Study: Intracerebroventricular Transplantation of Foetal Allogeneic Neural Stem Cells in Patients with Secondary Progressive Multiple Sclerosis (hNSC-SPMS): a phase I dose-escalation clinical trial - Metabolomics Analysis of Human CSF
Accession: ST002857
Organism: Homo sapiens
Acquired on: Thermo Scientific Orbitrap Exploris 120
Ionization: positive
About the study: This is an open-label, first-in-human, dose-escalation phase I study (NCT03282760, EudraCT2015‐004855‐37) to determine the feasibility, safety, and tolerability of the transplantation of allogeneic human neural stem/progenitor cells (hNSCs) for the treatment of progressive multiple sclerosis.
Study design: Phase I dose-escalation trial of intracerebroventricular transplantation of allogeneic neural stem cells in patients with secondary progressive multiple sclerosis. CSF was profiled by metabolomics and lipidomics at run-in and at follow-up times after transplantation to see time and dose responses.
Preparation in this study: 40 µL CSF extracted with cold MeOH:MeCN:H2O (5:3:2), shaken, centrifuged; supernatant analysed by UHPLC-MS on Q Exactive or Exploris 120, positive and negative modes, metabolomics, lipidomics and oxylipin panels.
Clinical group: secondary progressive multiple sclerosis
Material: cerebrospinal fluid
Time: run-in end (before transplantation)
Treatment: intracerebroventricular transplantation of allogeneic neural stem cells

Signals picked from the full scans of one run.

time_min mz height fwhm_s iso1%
0.68 608.7632 4.2e5 1 -
0.68 726.6773 3.9e5 1 -
0.68 556.7952 3.8e5 1 -
0.68 185.0322 3.7e5 1 -
0.68 176.1029 2.7e5 1 -
0.68 328.9986 2.2e5 1 -
0.68 512.8137 1.8e5 1 -
0.68 221.9879 1.7e5 1 -
0.69 263.0737 7.2e5 3 -
0.69 152.0220 6.1e5 1 -
0.69 499.0333 5.3e5 1 -
0.69 211.0187 5.0e5 1 -
0.69 127.0391 4.9e5 68 -
0.69 501.0302 4.3e5 1 -
0.69 616.9473 4.1e5 1 -
0.69 434.8869 3.3e5 1 -
0.69 614.9505 3.3e5 1 -
0.69 436.8840 3.2e5 1 -
0.69 115.0633 3.0e5 1 -
0.69 263.0082 2.3e5 1 -
0.69 429.0623 2.3e5 1 -
0.69 103.0391 2.3e5 1 -
0.69 618.9446 1.9e5 1 -
0.69 99.0442 1.7e5 2 -
0.69 133.0608 7.6e4 2 -
0.69 332.0952 7.5e5 2 -
0.69 231.1450 3.9e5 1 -
0.69 276.1189 3.5e5 1 -
0.69 233.0630 3.1e5 1 -
0.69 87.0805 2.8e5 1 -
0.69 129.0659 2.7e5 1 -
0.69 87.0441 2.5e5 1 -
0.69 117.0547 2.1e5 2 -
0.69 335.0948 2.1e5 2 -
0.69 412.0357 1.8e5 1 -
0.69 85.0285 1.4e5 1 -
0.69 163.0601 1.3e5 4 -
0.69 101.0963 1.0e5 2 -
0.70 310.1131 5.3e5 1 -
0.70 249.1557 4.7e5 1 -
0.70 170.0326 3.6e5 1 -
0.70 354.0771 3.4e5 1 -
0.70 246.1083 3.2e5 1 -
0.70 133.0738 3.2e5 1 -
0.70 235.0787 2.2e5 2 -
0.70 292.1026 1.9e5 2 -
0.70 579.1715 1.1e5 2 -
0.70 505.1524 8.1e4 2 -
0.71 176.1280 7.7e5 1 -
0.71 304.5752 7.6e5 1 -
0.71 165.0546 7.4e5 1 -
0.71 274.0920 7.0e5 1 -
0.71 282.1196 6.7e5 1 -
0.71 144.9821 6.1e5 1 -
0.71 245.0767 5.9e5 1 -
0.71 314.0845 5.9e5 1 -
0.71 303.0738 5.7e5 1 -
0.71 291.0699 5.7e5 1 -
0.71 148.0604 5.4e5 2 -
0.71 141.0182 4.9e5 1 -
0.71 211.0688 4.6e5 1 -
0.71 171.1127 4.5e5 1 -
0.71 252.9720 4.5e5 1 -
0.71 212.1029 4.4e5 1 -
0.71 606.1410 4.4e5 1 -
0.71 186.1124 4.2e5 1 -
0.71 283.1399 4.2e5 1 -
0.71 157.0971 3.8e5 1 -
0.71 608.1438 3.8e5 1 -
0.71 604.1389 3.6e5 1 -
0.71 349.0616 3.6e5 1 -
0.71 261.1444 3.5e5 1 -
0.71 605.1409 3.5e5 1 -
0.71 247.1288 3.4e5 1 -
0.71 144.1019 3.0e5 1 -
0.71 194.1175 2.8e5 1 -
0.71 257.0743 2.6e5 1 -
0.71 603.1393 2.3e5 1 -
0.71 248.1491 2.3e5 1 -
0.71 268.1039 2.2e5 1 -
0.71 224.1280 2.2e5 1 -
0.71 152.0472 2.1e5 1 -
0.71 189.0733 2.0e5 1 -
0.71 269.0742 2.0e5 2 -
0.71 102.1279 1.8e5 1 -
0.71 148.0968 1.6e5 1 -
0.71 178.0861 1.6e5 1 -
0.71 158.1175 1.5e5 1 -
0.71 173.0419 1.5e5 1 -
0.71 108.0810 1.4e5 1 -
0.71 212.9993 1.3e5 1 -
0.71 174.1124 1.3e5 1 -
0.71 172.1331 1.2e5 1 -
0.71 186.0760 1.1e5 2 -
0.71 190.0710 9.8e4 1 -
0.71 142.0863 8.1e4 2 -
0.71 172.0967 8.0e4 1 -
0.71 143.0815 7.0e4 2 -
0.71 302.5728 6.6e5 1 -
0.71 187.0576 6.2e5 1 -
0.71 153.0407 5.4e5 1 -
0.71 302.0730 4.7e5 1 -
0.71 242.9855 3.6e5 1 -
0.71 290.1597 3.1e5 1 -
0.71 173.0784 2.5e5 1 -
0.71 148.0426 2.2e5 1 -
0.71 115.0503 2.2e5 1 -
0.71 94.0653 2.0e5 1 -
0.71 153.0658 2.0e5 1 -
0.71 446.1196 1.9e5 71 -
0.71 191.9621 1.8e5 4 -
0.71 113.0347 1.7e5 1 -
0.71 106.0500 1.6e5 1 -
0.71 129.0547 1.3e5 3 -
0.71 158.1539 1.2e5 2 -
0.71 212.0430 9.7e4 2 -
0.71 175.0015 9.5e4 1 -
0.71 152.0706 8.8e4 4 -
0.71 280.9953 8.0e4 1 -
0.71 175.0899 7.8e4 67 -
0.71 251.0137 7.5e4 1 -
0.71 84.0445 6.8e5 20 -
0.71 250.0380 5.7e5 1 -
0.71 135.0029 5.6e5 2 -
0.71 141.9586 3.5e5 1 -
0.71 182.9851 3.0e5 1 -
0.71 102.0552 2.9e5 68 -
0.71 114.0551 2.7e5 2 -
0.71 146.0812 2.2e5 2 -
0.71 210.0500 1.6e5 1 -
0.71 128.0707 1.6e5 73 -
0.71 168.0638 1.2e5 2 -
0.71 151.0353 1.1e5 12 -
0.71 76.0393 1.1e5 3 -
0.71 99.0139 1.0e5 1 -
0.71 158.0811 9.9e4 5 -
0.71 594.1583 9.8e4 68 -
0.71 195.1227 8.9e4 2 -
0.71 173.1284 8.3e4 2 -
0.71 270.9666 8.3e4 2 -
0.71 233.9821 8.1e4 2 -
0.71 521.1356 7.8e4 60 -
0.71 279.2319 7.4e4 84 -
0.71 100.0395 5.4e4 3 -
0.72 271.2268 5.7e5 82 -
0.72 132.9873 5.0e5 1 -
0.72 217.1045 3.2e5 1 -
0.72 299.2581 2.8e5 84 -
0.72 265.9980 2.8e5 1 -
0.72 426.2180 2.7e5 3 -
0.72 261.1308 2.1e5 3 -
0.72 297.2425 2.0e5 86 -
0.72 172.9769 2.0e5 1 -
0.72 249.0455 1.1e5 3 -
0.72 183.0864 6.6e4 2 -
0.72 75.0997 5.1e4 2 -
0.72 181.0718 1.9e5 7 -
0.72 256.2635 1.8e5 84 -
0.72 230.0214 1.5e5 2 -
0.72 285.2424 1.3e5 20 -
0.72 126.0551 1.2e5 73 -
0.72 231.0297 1.2e5 1 -
0.72 188.0706 7.9e4 4 -
0.72 173.0807 6.4e4 4 -
0.72 192.0436 6.3e4 1 -
0.72 405.1067 6.0e4 11 -
0.72 306.9578 5.5e4 1 -
0.73 372.7380 9.2e4 4 -
0.73 316.7764 7.5e4 5 -
0.73 374.7350 7.5e4 4 -
0.73 209.0478 6.9e4 2 -
0.73 370.7409 5.5e4 3 -
0.73 432.6938 5.5e4 5 -
0.73 220.1178 4.4e4 2 -
0.73 441.1885 7.0e4 3 -
0.73 312.7823 6.7e4 4 -
0.74 185.1284 1.2e5 3 -
0.74 314.7794 1.2e5 5 -
0.74 205.0971 8.9e4 4 -
0.74 656.2265 5.4e4 3 -
0.74 170.9698 6.0e4 3 -
0.75 582.2076 8.8e4 19 48
0.75 477.1464 2.7e5 11 32
0.75 430.6968 5.2e4 5 -
0.76 264.7791 7.9e4 6 -
0.77 99.5124 3.0e5 1 -
0.77 147.0029 1.1e5 2 -
0.77 382.6934 7.4e4 6 -
0.77 125.0711 6.7e4 3 -
0.77 204.9614 5.1e4 2 -
0.78 324.7347 1.2e5 6 -
0.78 208.8175 1.3e5 6 -
0.78 176.9519 6.5e4 7 -
0.78 316.9388 6.5e4 4 -
0.79 236.9982 4.5e5 4 7
0.79 133.9269 1.5e5 10 -
0.79 206.8204 1.3e5 6 -
0.79 266.7760 1.0e5 6 -
0.79 189.8883 9.9e4 6 -
0.79 190.9669 5.7e4 8 -
0.79 149.9404 4.0e5 10 -
0.79 258.9801 1.6e5 4 -
0.79 322.7378 8.6e4 5 -
0.79 125.9863 7.6e4 5 -
0.79 384.6905 6.7e4 6 -
0.79 268.7729 5.4e4 5 -
0.79 180.9505 4.7e4 11 -
0.79 176.9539 4.5e4 9 -
0.80 131.9299 5.0e5 10 -
0.80 170.9610 1.5e5 9 -
0.80 326.7316 8.4e4 5 -
0.80 191.8854 5.9e4 6 -
0.80 173.9567 7.1e4 8 -
0.80 213.9829 6.5e4 6 -
0.80 300.8259 4.9e4 5 -
0.80 151.9374 1.2e5 9 -
0.80 107.0198 5.6e4 2 -
0.80 298.8291 5.2e4 3 -
0.80 189.9716 5.1e4 6 -
0.81 94.0452 1.7e5 6 -
0.81 99.0099 1.5e5 5 -
0.81 125.9862 8.2e4 1 -
0.81 138.5119 4.9e4 6 -
0.82 105.5200 3.8e5 5 -
0.82 127.9795 3.6e5 5 -
0.82 83.5359 9.7e4 5 -
0.82 182.0291 7.1e4 5 -
0.82 150.0199 6.9e4 4 -
0.82 308.8578 4.5e4 5 -
0.82 82.5371 6.6e5 6 -
0.82 145.9899 1.9e5 5 -
0.82 73.5318 1.1e5 5 -
0.82 169.0059 1.0e5 4 -
0.82 168.9825 1.0e5 8 -
0.82 83.0375 6.8e4 6 -
0.82 134.0393 6.4e4 5 -
0.82 152.9949 5.1e4 6 -
0.82 112.5191 4.6e4 3 -
0.82 280.9955 4.6e4 6 -
0.83 143.0396 6.6e4 6 -
0.83 158.9977 5.1e4 5 -
0.83 120.5257 4.6e4 5 -
0.83 108.0151 1.6e5 6 -
0.83 155.9743 9.1e4 15 -
0.83 140.9958 8.7e4 8 -
0.83 119.0294 5.8e4 3 -
0.84 106.5203 6.7e4 4 -
0.84 112.5196 4.9e4 9 -
0.84 157.0095 8.5e4 4 -
0.84 271.9852 1.1e5 4 -
0.84 201.9909 8.5e4 12 -
0.84 166.0147 4.9e4 4 -
0.85 374.0974 5.7e4 39 -
0.85 173.9803 5.6e4 4 -
0.85 184.4854 4.9e4 6 -
0.85 185.9833 9.7e4 50 -
0.85 214.0035 7.4e4 6 -
0.85 78.9990 5.6e4 5 -
0.86 186.9927 1.2e5 12 -
0.87 170.9816 9.7e4 5 -
0.87 142.9665 8.5e4 5 -
0.87 173.9848 6.5e4 9 -
0.87 190.9875 1.5e5 5 -
0.87 162.9926 4.7e4 5 -
0.88 304.5753 7.6e4 1 -
0.88 303.0738 5.4e4 1 -
0.88 119.0295 5.2e4 5 -
0.88 162.9674 4.4e4 13 -
0.88 303.5739 9.7e4 1 -
0.88 178.9750 5.2e4 12 -
0.88 217.0032 5.2e4 5 -
0.88 302.5730 5.1e4 2 -
0.88 302.0732 4.8e4 1 -
0.89 204.1230 6.7e5 1 10
0.89 173.0420 2.2e5 1 -
0.89 137.9875 1.3e5 12 -
0.89 144.9569 5.4e4 45 -
0.89 176.0134 4.4e4 5 -
0.89 353.2663 9.5e4 17 -
0.89 202.9875 4.6e4 3 -
0.89 101.0103 4.5e4 6 -
0.90 140.9872 2.2e5 4 -
0.90 304.9122 6.7e4 4 -
0.90 175.0237 5.1e5 1 11
0.90 147.0288 4.7e5 1 -
0.90 233.9821 4.5e5 2 -
0.90 193.0343 4.5e5 1 -
0.90 285.9848 4.4e5 1 -
0.90 230.9901 4.1e5 1 -
0.90 262.1285 4.0e5 1 -
0.90 229.1547 3.5e5 1 -
0.90 157.0132 3.0e5 1 -
0.90 236.9982 2.9e5 2 -
0.90 133.0319 2.9e5 1 -
0.90 291.9760 2.7e5 1 -
0.90 212.0077 2.4e5 1 -
0.90 159.0277 2.2e5 1 -
0.90 409.0194 2.2e5 1 -
0.90 152.0473 2.0e5 8 -
0.90 145.5128 1.8e5 1 -
0.90 292.9590 1.7e5 1 -
0.90 295.9743 1.6e5 1 -
0.90 460.9626 1.6e5 1 -
0.90 290.9784 1.5e5 1 -
0.90 429.0252 1.4e5 1 -
0.90 139.0027 1.4e5 1 -
0.90 476.3220 1.4e5 2 36
0.90 148.0427 1.4e5 2 -
0.90 282.9302 1.2e5 1 -
0.90 328.9835 1.2e5 1 -
0.90 306.9859 1.2e5 1 -
0.90 153.4990 1.0e5 1 -
0.90 144.4937 9.1e4 2 -
0.90 224.1281 8.6e4 5 -
0.90 275.0086 8.2e4 2 -
0.90 225.9797 6.9e4 2 -
0.90 251.9927 6.5e4 2 -
0.90 205.9872 6.0e4 2 -
0.91 335.9775 7.2e5 1 8
0.91 113.0348 3.0e5 1 -
0.91 205.0287 2.4e5 1 -
0.91 241.1546 2.4e5 1 -
0.91 166.0532 2.2e5 1 -
0.91 219.9665 1.8e5 2 -
0.91 246.9534 1.8e5 1 -
0.91 79.0178 1.8e5 17 -
0.91 307.0240 1.5e5 1 -
0.91 230.9825 1.5e5 3 -
0.91 165.0070 1.4e5 1 -
0.91 245.0768 1.4e5 1 -
0.91 195.0322 1.4e5 1 -
0.91 291.9876 1.2e5 1 -
0.91 269.9696 1.0e5 1 -
0.91 480.1573 9.3e4 55 -
0.91 286.9833 8.9e4 1 -
0.91 174.0341 8.7e4 3 -
0.91 154.5181 8.6e4 1 -
0.91 137.5241 7.4e4 1 -
0.91 169.9773 7.3e4 8 -
0.91 201.9558 7.2e4 2 -
0.91 240.9871 6.8e4 2 -
0.91 125.0711 6.8e4 2 -
0.91 202.0292 6.3e4 2 -
0.91 262.9979 6.2e4 1 -
0.91 291.9513 5.1e4 2 -
0.91 212.9457 4.6e4 2 -
0.91 250.0380 3.8e5 2 -
0.91 229.9747 2.0e5 2 -
0.91 260.9724 1.9e5 2 -
0.91 375.9962 1.8e5 1 -
0.91 135.0029 1.2e5 6 -
0.91 143.0339 1.2e5 73 -
0.91 668.1775 8.0e4 32 -
0.91 173.0808 6.0e4 8 -
0.91 88.0232 4.4e4 7 -
0.92 268.1041 3.5e5 1 -
0.92 133.5148 2.3e5 2 -
0.92 162.0761 1.7e5 1 -
0.92 136.0758 1.5e5 1 -
0.92 261.0581 1.3e5 3 -
0.92 184.0580 9.8e4 1 -
0.92 271.0011 9.0e4 1 -
0.92 147.0440 8.6e4 1 -
0.92 171.1128 8.2e4 1 -
0.92 262.9694 6.9e4 1 -
0.92 123.0442 6.5e4 2 -
0.92 120.0657 4.6e4 1 -
0.92 285.2061 4.6e4 43 -
0.92 132.0657 9.7e4 11 -
0.92 154.0475 8.5e4 2 -
0.93 136.0618 9.8e4 79 -
0.93 86.0601 5.6e4 5 -
0.93 181.0529 2.6e5 2 -
0.93 225.0604 8.9e4 59 -
0.93 173.9803 5.2e4 11 -
0.94 148.0604 1.1e5 3 -
0.94 360.3190 9.4e4 59 -
0.94 200.5255 9.4e4 3 -
0.94 359.0173 7.9e4 4 -
0.94 191.0550 6.5e4 4 -
0.94 508.1886 6.3e4 17 -
0.94 189.0175 6.1e4 5 -
0.94 305.0980 5.3e5 3 15
0.94 327.0800 2.2e5 3 14
0.94 341.3051 1.3e5 61 -
0.94 213.0370 5.1e4 2 -
0.94 155.9923 4.9e4 4 -
0.94 107.5176 4.7e4 10 -
0.94 180.0122 4.5e4 5 -
0.94 355.2844 4.5e4 61 -
0.95 190.9875 1.4e5 9 -
0.95 355.0699 1.3e5 66 -
0.95 126.9720 1.3e5 45 -
0.96 170.9816 8.5e4 7 -
0.96 101.0118 6.5e4 6 -
0.96 214.0035 5.8e4 9 -
0.96 119.0294 5.5e4 2 -
0.96 155.0028 5.2e4 7 -
0.97 168.0134 4.6e4 7 -
0.97 83.0856 6.5e4 9 -
